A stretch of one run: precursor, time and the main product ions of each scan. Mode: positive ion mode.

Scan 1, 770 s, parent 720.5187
701.9106 : 100%; 702.4279 : 61%; 494.1162 : 57%; 657.4109 : 33%; 598.9363 : 32%; 476.0833 : 30%; 566.1521 : 21%; 297.2372 : 15%; 673.7426 : 13%; 651.9087 : 13%; 703.0284 : 12%; 685.7821 : 11%; 689.4459 : 10%; 643.9969 : 10%

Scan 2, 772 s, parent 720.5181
702.1202 : 100%; 494.2438 : 87%; 476.1018 : 51%; 599.0308 : 50%; 703.1280 : 23%; 562.1215 : 20%; 664.1483 : 18%; 683.9140 : 12%; 614.2046 : 11%; 673.7092 : 11%; 579.4615 : 10%; 688.1215 : 10%; 609.6150 : 9%; 676.1373 : 9%

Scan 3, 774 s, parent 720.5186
702.2069 : 100%; 494.0085 : 96%; 476.2862 : 60%; 599.0064 : 33%; 652.2010 : 23%; 657.1078 : 18%; 703.5982 : 18%; 590.4851 : 16%; 487.2000 : 16%; 494.5318 : 15%; 689.0798 : 15%; 614.4035 : 15%; 684.5773 : 15%; 366.0837 : 11%

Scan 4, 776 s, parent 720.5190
702.1961 : 100%; 476.2145 : 57%; 494.0525 : 46%; 598.9701 : 36%; 703.1289 : 19%; 673.9199 : 14%; 573.2439 : 14%; 638.8795 : 11%; 481.4565 : 10%; 600.1539 : 10%; 496.2210 : 9%; 468.3328 : 9%; 674.4253 : 8%; 524.2449 : 7%

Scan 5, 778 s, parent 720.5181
476.0829 : 100%; 702.0463 : 85%; 494.0229 : 83%; 598.9244 : 35%; 702.9053 : 31%; 696.9914 : 25%; 674.1501 : 22%; 696.1074 : 19%; 584.2289 : 19%; 496.3171 : 17%; 579.3037 : 16%; 651.9199 : 9%; 490.0360 : 9%; 559.7827 : 9%

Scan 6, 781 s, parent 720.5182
702.1202 : 100%; 476.2281 : 47%; 494.0784 : 36%; 678.0805 : 16%; 674.1063 : 16%; 548.4974 : 13%; 660.3170 : 12%; 657.0150 : 12%; 599.1549 : 12%; 676.6694 : 11%; 660.8301 : 11%; 702.8727 : 10%; 624.7449 : 9%; 699.9276 : 9%

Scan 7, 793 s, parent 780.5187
639.2929 : 100%; 762.1393 : 56%; 734.0485 : 34%; 693.7112 : 19%; 681.3154 : 15%; 681.9045 : 14%; 621.0326 : 14%; 700.7888 : 13%; 758.1138 : 12%; 373.2115 : 9%; 606.9919 : 9%; 599.2940 : 9%; 721.2687 : 8%; 763.6316 : 8%

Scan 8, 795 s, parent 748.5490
730.0856 : 100%; 730.7851 : 35%; 702.7868 : 25%; 607.4413 : 24%; 689.2486 : 21%; 633.4604 : 19%; 716.2556 : 15%; 431.8110 : 13%; 495.2546 : 12%; 649.1340 : 12%; 583.9475 : 9%; 411.0482 : 9%; 707.4611 : 8%; 481.1955 : 7%

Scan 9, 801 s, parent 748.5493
730.2313 : 100%; 729.6426 : 30%; 607.2671 : 19%; 701.9637 : 18%; 738.3459 : 12%; 712.2573 : 8%; 619.1788 : 8%; 648.9792 : 7%; 730.8629 : 6%; 432.8839 : 6%; 431.8242 : 6%; 353.8338 : 6%; 651.4020 : 5%; 491.7590 : 5%

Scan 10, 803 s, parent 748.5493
730.3581 : 100%; 729.7798 : 20%; 712.0385 : 19%; 607.1802 : 12%; 649.2169 : 8%; 265.1523 : 8%; 562.0676 : 8%; 629.4234 : 8%; 709.7848 : 7%; 602.9252 : 7%; 484.2805 : 7%; 478.1912 : 7%; 563.0722 : 6%; 621.2755 : 5%

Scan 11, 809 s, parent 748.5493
730.3602 : 100%; 729.7468 : 31%; 649.0392 : 11%; 476.3217 : 10%; 675.2236 : 7%; 718.0302 : 6%; 563.0890 : 5%; 465.9965 : 5%; 494.0518 : 4%; 568.2014 : 4%; 446.1664 : 4%; 731.3221 : 4%; 613.3713 : 4%; 489.4548 : 4%

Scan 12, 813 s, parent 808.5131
762.0222 : 100%; 745.0016 : 58%; 790.0314 : 53%; 546.3165 : 32%; 764.3593 : 31%; 524.1215 : 29%; 772.4003 : 29%; 622.8171 : 25%; 771.4285 : 24%; 762.6082 : 23%; 747.4937 : 22%; 667.3303 : 22%; 685.1393 : 19%; 750.5429 : 18%

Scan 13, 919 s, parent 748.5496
730.1922 : 100%; 504.1005 : 16%; 494.1217 : 15%; 476.2277 : 13%; 522.2571 : 10%; 496.1779 : 9%; 478.1581 : 8%; 521.6972 : 4%; 649.1445 : 3%; 698.8867 : 2%; 607.5142 : 2%; 341.2363 : 2%; 680.8179 : 2%; 631.2111 : 1%

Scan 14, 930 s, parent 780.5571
639.2004 : 100%; 595.2330 : 55%; 762.1110 : 53%; 721.2838 : 44%; 597.3746 : 26%; 577.1989 : 18%; 719.0267 : 9%; 681.5327 : 9%; 681.0278 : 9%; 403.9803 : 6%; 621.1856 : 6%; 339.1264 : 6%; 737.3806 : 6%; 679.3840 : 6%

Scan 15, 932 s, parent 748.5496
729.9863 : 100%; 730.5680 : 42%; 494.1320 : 42%; 476.1324 : 36%; 522.1266 : 31%; 504.2171 : 28%; 689.2183 : 18%; 478.2519 : 13%; 496.0995 : 12%; 607.2197 : 6%; 714.3995 : 6%; 357.1134 : 3%; 506.4110 : 3%; 701.8701 : 3%

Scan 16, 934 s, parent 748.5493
730.1671 : 100%; 504.2054 : 26%; 522.0780 : 22%; 494.0975 : 21%; 476.1519 : 20%; 478.2723 : 7%; 689.2071 : 7%; 496.0534 : 6%; 607.2823 : 6%; 729.4161 : 2%; 490.2314 : 2%; 701.0410 : 1%; 416.9714 : 1%; 432.6664 : 1%

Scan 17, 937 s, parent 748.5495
730.0645 : 100%; 504.1778 : 36%; 522.0438 : 29%; 494.0957 : 24%; 476.0638 : 21%; 730.5889 : 20%; 689.1051 : 7%; 495.9092 : 5%; 478.1412 : 5%; 607.0728 : 3%; 565.1598 : 3%; 364.1202 : 3%; 496.4420 : 2%; 561.8867 : 2%

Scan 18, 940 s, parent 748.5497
730.1563 : 100%; 476.1379 : 18%; 504.1400 : 17%; 494.1593 : 17%; 522.1485 : 13%; 478.1814 : 6%; 689.2612 : 4%; 496.1139 : 3%; 607.0381 : 3%; 607.5999 : 3%; 731.2654 : 2%; 565.2977 : 2%; 339.1981 : 1%

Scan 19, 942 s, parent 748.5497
730.1281 : 100%; 476.1915 : 18%; 494.0844 : 18%; 504.1755 : 18%; 522.2601 : 12%; 689.0557 : 10%; 478.3281 : 5%; 607.0613 : 3%; 496.0059 : 3%; 649.1694 : 1%

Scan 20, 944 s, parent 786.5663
768.1353 : 100%; 645.2725 : 61%; 522.1882 : 58%; 504.1263 : 53%; 740.3135 : 35%; 768.9375 : 28%; 726.9189 : 24%; 587.4159 : 15%; 704.8677 : 13%; 627.2264 : 12%; 521.5970 : 11%; 378.0130 : 10%; 601.3136 : 9%; 723.0501 : 9%

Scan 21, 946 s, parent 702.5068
684.4535 : 100%; 690.1586 : 61%; 561.2332 : 51%; 370.8399 : 39%; 448.1699 : 35%; 652.8678 : 29%; 444.7683 : 29%; 618.3276 : 26%; 638.8436 : 25%; 656.1259 : 24%; 466.1180 : 22%; 607.9872 : 22%; 621.3298 : 22%; 494.1133 : 22%

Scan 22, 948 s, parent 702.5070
683.4843 : 100%; 684.3095 : 74%; 643.3966 : 64%; 448.2009 : 56%; 476.1467 : 48%; 561.1555 : 46%; 494.2526 : 37%; 658.6807 : 32%; 444.9204 : 31%; 518.7612 : 29%; 425.1526 : 27%; 446.8154 : 23%; 339.2352 : 22%; 370.7445 : 20%

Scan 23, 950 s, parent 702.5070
561.0449 : 100%; 643.2548 : 96%; 494.3694 : 82%; 666.4892 : 52%; 684.8734 : 48%; 466.2075 : 45%; 339.1836 : 41%; 476.1977 : 39%; 684.0943 : 36%; 561.6522 : 34%; 389.3219 : 30%; 584.2193 : 26%; 524.3376 : 24%; 370.9180 : 24%

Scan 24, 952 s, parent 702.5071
683.4697 : 100%; 494.1307 : 80%; 561.1497 : 66%; 448.2397 : 43%; 476.0909 : 40%; 684.5475 : 35%; 642.7551 : 29%; 685.2554 : 27%; 428.9050 : 26%; 659.1100 : 24%; 585.3342 : 22%; 670.1502 : 21%; 647.2664 : 19%; 584.3627 : 18%

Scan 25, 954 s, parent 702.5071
561.2163 : 100%; 643.2297 : 89%; 683.5324 : 88%; 494.1940 : 62%; 684.2654 : 60%; 448.2722 : 35%; 444.8888 : 33%; 476.1775 : 32%; 638.3349 : 30%; 428.7816 : 30%; 658.8193 : 26%; 370.9839 : 23%; 378.0852 : 18%; 686.8297 : 18%

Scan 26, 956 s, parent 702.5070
643.2721 : 100%; 448.1665 : 81%; 684.3974 : 73%; 655.6755 : 69%; 494.2724 : 64%; 519.3453 : 56%; 683.7191 : 49%; 689.8867 : 49%; 561.0122 : 38%; 683.1502 : 33%; 466.3656 : 31%; 659.1712 : 29%; 607.0207 : 26%; 280.8174 : 26%

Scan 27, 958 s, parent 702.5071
684.6422 : 100%; 476.1869 : 94%; 494.1226 : 90%; 428.8937 : 90%; 448.2598 : 57%; 643.4803 : 54%; 683.3836 : 52%; 642.8672 : 44%; 666.0831 : 43%; 560.8323 : 41%; 519.4169 : 41%; 656.9891 : 37%; 656.0784 : 32%; 584.0616 : 30%

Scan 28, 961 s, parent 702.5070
684.3447 : 100%; 683.5330 : 100%; 448.1244 : 99%; 656.0542 : 91%; 685.1561 : 79%; 643.2852 : 76%; 561.2319 : 75%; 476.0721 : 69%; 689.8622 : 62%; 471.1059 : 60%; 638.0944 : 53%; 642.2135 : 44%; 466.0327 : 44%; 428.9684 : 38%

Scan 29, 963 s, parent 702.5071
494.1562 : 100%; 683.5439 : 93%; 684.9177 : 85%; 643.2085 : 75%; 684.2991 : 62%; 561.2619 : 56%; 466.0971 : 54%; 476.0207 : 54%; 671.0255 : 43%; 428.7947 : 39%; 448.1846 : 34%; 657.3881 : 29%; 495.5381 : 27%; 393.0370 : 27%

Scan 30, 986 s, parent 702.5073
448.1772 : 100%; 466.2260 : 98%; 476.1016 : 91%; 643.2151 : 66%; 494.1729 : 53%; 364.1229 : 53%; 684.2139 : 51%; 665.9606 : 51%; 561.1716 : 51%; 683.5931 : 47%; 519.2566 : 43%; 444.7722 : 37%; 372.7627 : 29%; 659.0670 : 26%

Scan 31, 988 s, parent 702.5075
683.4335 : 100%; 476.1791 : 65%; 448.2638 : 60%; 494.1948 : 40%; 561.3167 : 39%; 474.2855 : 35%; 659.2083 : 30%; 666.2300 : 28%; 450.3036 : 18%; 466.2411 : 18%; 684.8423 : 17%; 608.9837 : 17%; 684.2761 : 17%; 444.9027 : 16%

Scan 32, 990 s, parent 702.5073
476.1545 : 100%; 448.1194 : 81%; 683.4485 : 75%; 561.0515 : 70%; 494.2975 : 61%; 474.0192 : 56%; 684.3534 : 52%; 450.2412 : 38%; 466.1271 : 33%; 468.2419 : 23%; 643.2731 : 23%; 446.0005 : 19%; 684.9202 : 19%; 339.2281 : 18%

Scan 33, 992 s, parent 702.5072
684.3090 : 100%; 683.3564 : 99%; 494.1122 : 76%; 448.2519 : 60%; 476.1956 : 49%; 474.1667 : 44%; 466.0183 : 44%; 560.9581 : 36%; 642.9394 : 33%; 659.0462 : 29%; 684.9311 : 29%; 492.2789 : 28%; 561.5126 : 25%; 364.1784 : 20%

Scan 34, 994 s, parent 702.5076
683.4555 : 100%; 448.2199 : 76%; 474.1245 : 73%; 684.2855 : 71%; 494.0518 : 50%; 492.2251 : 49%; 450.1875 : 41%; 643.2640 : 41%; 476.2820 : 41%; 428.9329 : 32%; 659.2399 : 31%; 658.1490 : 29%; 371.1132 : 25%; 640.5367 : 25%

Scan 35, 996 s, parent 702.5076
561.2939 : 100%; 683.4269 : 95%; 448.2321 : 90%; 476.2198 : 87%; 466.1861 : 67%; 684.4843 : 66%; 494.0839 : 63%; 428.7519 : 53%; 364.0252 : 50%; 474.3007 : 43%; 519.0601 : 42%; 468.1013 : 31%; 444.8201 : 29%; 638.8822 : 28%

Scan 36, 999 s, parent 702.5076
683.3126 : 100%; 476.1483 : 94%; 561.1348 : 77%; 494.3005 : 75%; 448.2050 : 67%; 466.1757 : 64%; 684.1308 : 51%; 450.2745 : 46%; 685.2657 : 40%; 474.1617 : 31%; 503.0920 : 31%; 492.2434 : 31%; 429.0221 : 30%; 468.1364 : 28%

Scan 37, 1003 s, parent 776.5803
758.2038 : 100%; 757.4538 : 16%; 504.2490 : 12%; 635.2637 : 6%; 512.2269 : 5%; 716.1694 : 4%; 494.2398 : 4%; 591.2781 : 3%; 522.1859 : 3%; 689.2184 : 2%; 575.2627 : 2%; 717.3944 : 2%; 592.4375 : 2%; 676.6260 : 1%

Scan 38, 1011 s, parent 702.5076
643.1589 : 100%; 683.5152 : 72%; 684.7225 : 59%; 519.3491 : 58%; 476.1263 : 42%; 561.0692 : 36%; 684.0710 : 34%; 466.1046 : 32%; 448.0795 : 28%; 370.3928 : 27%; 370.9369 : 27%; 474.2014 : 23%; 494.3504 : 16%; 656.0879 : 16%

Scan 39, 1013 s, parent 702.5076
643.2032 : 100%; 684.1177 : 78%; 561.2268 : 74%; 683.3505 : 69%; 476.1705 : 53%; 494.2707 : 50%; 466.0088 : 45%; 448.2742 : 43%; 428.7565 : 42%; 364.2830 : 38%; 450.1108 : 38%; 468.1763 : 32%; 474.2726 : 27%; 639.1047 : 19%

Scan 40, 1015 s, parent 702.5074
474.2208 : 100%; 684.3086 : 89%; 683.3533 : 83%; 643.2034 : 76%; 448.2586 : 72%; 450.3680 : 63%; 519.2803 : 50%; 339.2261 : 46%; 494.2752 : 43%; 561.1094 : 39%; 428.7889 : 38%; 492.1461 : 27%; 364.0928 : 22%; 430.8317 : 20%

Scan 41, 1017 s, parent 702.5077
519.2204 : 100%; 684.2480 : 86%; 683.3630 : 62%; 448.2344 : 60%; 643.2367 : 60%; 364.1719 : 58%; 476.3262 : 56%; 492.0359 : 54%; 444.6504 : 54%; 494.1310 : 47%; 685.0853 : 45%; 450.1910 : 44%; 659.6116 : 42%; 474.1081 : 41%

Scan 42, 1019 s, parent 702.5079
448.1528 : 100%; 683.4397 : 98%; 474.2822 : 97%; 684.3382 : 93%; 476.1335 : 87%; 450.2361 : 78%; 492.2326 : 73%; 643.3038 : 53%; 561.1510 : 46%; 468.1146 : 44%; 339.2122 : 38%; 494.1889 : 35%; 666.6526 : 22%; 340.8156 : 21%

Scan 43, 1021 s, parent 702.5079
683.6740 : 100%; 492.2570 : 78%; 450.2279 : 70%; 684.4498 : 56%; 561.1541 : 56%; 474.1512 : 54%; 659.1700 : 52%; 494.1617 : 50%; 448.1609 : 50%; 476.0921 : 45%; 643.2006 : 41%; 519.2755 : 29%; 370.8928 : 23%; 223.0907 : 20%

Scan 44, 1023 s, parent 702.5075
450.0891 : 100%; 474.1324 : 86%; 683.4227 : 63%; 643.2636 : 60%; 684.6382 : 53%; 561.2911 : 44%; 492.2592 : 36%; 519.4232 : 32%; 468.1215 : 28%; 448.1667 : 28%; 476.2190 : 27%; 364.1180 : 26%; 466.2206 : 24%; 446.0518 : 20%

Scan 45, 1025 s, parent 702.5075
450.1033 : 100%; 643.1009 : 51%; 683.2915 : 46%; 468.0594 : 43%; 474.2301 : 42%; 684.3867 : 41%; 683.8064 : 39%; 494.1040 : 33%; 519.2476 : 33%; 492.0939 : 33%; 561.1896 : 32%; 448.2490 : 31%; 685.1271 : 27%; 339.0433 : 23%

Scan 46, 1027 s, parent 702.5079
474.1666 : 100%; 450.2777 : 99%; 643.2266 : 97%; 561.0977 : 90%; 683.7101 : 82%; 519.4507 : 47%; 448.1568 : 44%; 370.8328 : 42%; 468.2772 : 38%; 476.0767 : 38%; 684.5888 : 36%; 304.0448 : 33%; 492.0624 : 32%; 494.1162 : 30%

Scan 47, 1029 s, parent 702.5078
474.1347 : 100%; 450.2516 : 83%; 468.1012 : 75%; 519.2663 : 67%; 492.1683 : 65%; 684.3516 : 60%; 683.4859 : 57%; 447.9135 : 37%; 643.1544 : 37%; 364.1470 : 32%; 476.2913 : 30%; 494.2661 : 29%; 466.0909 : 23%; 411.1054 : 23%

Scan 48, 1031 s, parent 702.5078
683.4715 : 100%; 474.1674 : 88%; 468.2977 : 58%; 684.3774 : 50%; 450.3520 : 40%; 492.2989 : 38%; 519.2339 : 17%; 642.8532 : 16%; 449.8443 : 14%; 491.7970 : 14%; 467.7791 : 12%; 494.2817 : 12%; 643.3647 : 12%; 394.4117 : 11%

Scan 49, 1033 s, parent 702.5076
683.4825 : 100%; 684.5532 : 64%; 450.1620 : 63%; 468.2379 : 54%; 474.0627 : 45%; 561.1488 : 40%; 643.1487 : 38%; 519.2576 : 37%; 492.0807 : 37%; 476.1638 : 23%; 466.2270 : 14%; 477.8696 : 14%; 430.7999 : 13%; 464.2131 : 11%

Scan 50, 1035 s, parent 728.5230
587.0377 : 100%; 476.1550 : 47%; 492.2002 : 41%; 474.1808 : 35%; 710.2548 : 28%; 669.0225 : 22%; 494.2369 : 20%; 545.3445 : 18%; 586.2113 : 18%; 682.0818 : 16%; 711.1951 : 14%; 598.3036 : 13%; 361.2144 : 9%; 468.0854 : 8%

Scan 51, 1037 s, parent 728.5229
587.2108 : 100%; 474.0811 : 86%; 476.1936 : 80%; 709.4070 : 33%; 494.2661 : 32%; 361.1925 : 31%; 710.1764 : 28%; 669.2557 : 25%; 492.3953 : 18%; 598.5588 : 18%; 686.4174 : 14%; 668.3662 : 11%; 683.1478 : 11%; 414.8024 : 10%

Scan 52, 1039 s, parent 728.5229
587.2867 : 100%; 476.1540 : 73%; 492.1723 : 60%; 474.1458 : 58%; 493.9339 : 43%; 586.3934 : 30%; 668.9802 : 25%; 545.3303 : 22%; 710.1038 : 14%; 445.9907 : 8%; 683.6233 : 8%; 682.1973 : 8%; 392.2846 : 7%; 518.1998 : 7%

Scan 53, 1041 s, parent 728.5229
476.2121 : 100%; 587.3115 : 90%; 474.2318 : 85%; 492.1729 : 48%; 493.9969 : 47%; 545.3929 : 29%; 669.1408 : 25%; 468.2618 : 21%; 682.1244 : 20%; 586.3634 : 16%; 710.5818 : 14%; 668.1112 : 14%; 450.2838 : 14%; 647.0004 : 13%

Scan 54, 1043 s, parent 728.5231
587.2196 : 100%; 476.1161 : 87%; 474.1137 : 82%; 494.1496 : 80%; 492.0954 : 61%; 518.1432 : 23%; 361.0884 : 17%; 545.3275 : 17%; 710.1947 : 17%; 503.6571 : 14%; 390.1565 : 12%; 693.0417 : 12%; 685.0787 : 10%; 580.6406 : 10%

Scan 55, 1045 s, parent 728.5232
474.0877 : 100%; 587.2203 : 77%; 476.2042 : 69%; 492.2029 : 59%; 494.2215 : 50%; 710.3311 : 23%; 586.2774 : 22%; 669.1691 : 21%; 545.2996 : 20%; 500.2249 : 17%; 392.2366 : 13%; 612.4832 : 8%; 518.1715 : 8%; 599.1007 : 8%

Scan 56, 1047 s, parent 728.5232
587.0790 : 100%; 474.1128 : 79%; 476.0845 : 67%; 494.2575 : 44%; 492.1951 : 41%; 668.9891 : 30%; 361.3129 : 26%; 493.7038 : 22%; 545.2186 : 14%; 697.6010 : 13%; 392.3481 : 13%; 685.2137 : 12%; 586.1446 : 10%; 446.2760 : 9%

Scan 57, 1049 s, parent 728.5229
474.1770 : 100%; 587.2070 : 91%; 494.1903 : 68%; 476.2119 : 65%; 492.3061 : 28%; 545.2404 : 23%; 361.2010 : 21%; 710.3751 : 17%; 491.7859 : 16%; 450.0260 : 14%; 586.2282 : 13%; 387.3955 : 11%; 531.2509 : 10%; 668.8000 : 9%

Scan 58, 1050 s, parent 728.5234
474.1937 : 100%; 587.2498 : 89%; 494.3145 : 51%; 476.2245 : 45%; 669.1313 : 38%; 492.1072 : 35%; 710.7797 : 15%; 586.5052 : 13%; 710.0009 : 13%; 706.5049 : 12%; 468.0927 : 11%; 544.7733 : 11%; 545.5350 : 11%; 585.9843 : 9%

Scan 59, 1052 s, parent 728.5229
587.1487 : 100%; 476.2144 : 91%; 474.1659 : 82%; 494.1614 : 70%; 492.1060 : 36%; 669.3057 : 35%; 545.2112 : 33%; 390.3036 : 27%; 586.0187 : 20%; 446.1681 : 17%; 668.3903 : 16%; 683.3375 : 15%; 710.0925 : 11%; 521.0869 : 9%

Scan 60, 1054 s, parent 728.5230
587.0400 : 100%; 474.2409 : 86%; 476.1964 : 71%; 492.1010 : 50%; 494.2026 : 44%; 468.1058 : 23%; 545.4158 : 21%; 587.7111 : 20%; 706.7355 : 18%; 710.3098 : 18%; 668.8343 : 15%; 500.4404 : 13%; 450.3101 : 12%; 598.5531 : 11%

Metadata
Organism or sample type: Homo sapiens
Preparation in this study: Lipid extraction from cultured fibroblasts; lipidomics by LC-MS.
Material: fibroblast cells
Treatment: human cytomegalovirus infection
Project: MetaboLights MTBLS652 - GNPS Infection-Induced Peroxisome Biogenesis Is a Metabolic Strategy for Herpesvirus Replication
Tags: GNPS Metabolomics MetaboLights
Repository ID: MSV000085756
